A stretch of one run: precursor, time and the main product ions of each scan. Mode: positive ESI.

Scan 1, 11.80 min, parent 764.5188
764.519=100
329.154=3
123.041=2
197.077=2
385.181=2
237.108=2
223.093=2
403.195=1
181.080=1
209.075=1

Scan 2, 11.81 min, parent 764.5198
764.519=100
123.041=4
255.118=2
197.077=2
329.158=2
137.055=2
403.190=2
195.098=2
181.083=2
387.197=2

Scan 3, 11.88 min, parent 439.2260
123.040=100
237.107=68
209.076=65
193.083=58
255.120=48
181.083=46
437.207=43
177.087=43
251.123=41
137.056=37

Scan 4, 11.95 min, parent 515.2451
123.041=100
181.083=52
197.077=51
255.119=49
137.057=47
237.108=42
209.077=41
195.097=40
179.067=29
251.124=29

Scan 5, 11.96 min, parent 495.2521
123.040=100
193.081=64
181.082=49
237.109=48
251.123=46
209.077=45
197.078=39
267.119=32
235.127=31
493.236=31

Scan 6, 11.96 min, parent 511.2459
123.040=100
209.076=69
181.082=57
177.086=49
137.057=44
193.083=42
267.117=40
509.246=40
223.093=35
251.123=35

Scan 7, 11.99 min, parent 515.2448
123.041=100
255.118=62
137.056=50
195.100=49
181.083=47
197.078=46
237.109=42
209.076=35
193.081=30
513.258=24

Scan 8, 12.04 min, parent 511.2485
123.041=100
209.076=59
197.078=55
223.092=53
193.082=47
181.083=46
137.057=42
509.259=41
221.114=39
237.107=35

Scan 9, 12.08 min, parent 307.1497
305.157=100
307.150=41
249.106=21
221.113=15
247.092=15
167.994=13
191.067=11
233.116=11
305.202=11
179.067=9

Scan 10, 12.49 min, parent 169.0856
84.960=100
123.078=14
102.971=12
139.006=11
79.055=10
90.904=8
88.953=6
124.990=6
110.976=5
120.997=5

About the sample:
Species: Mus musculus
Mass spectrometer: maXis
Preparation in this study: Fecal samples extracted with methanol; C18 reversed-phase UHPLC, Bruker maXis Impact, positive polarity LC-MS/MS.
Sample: method: C18 RP-UHPLC, positive mode, maXis Impact; extract: methanol; material: feces
Dataset: SEED Mouse Fecal
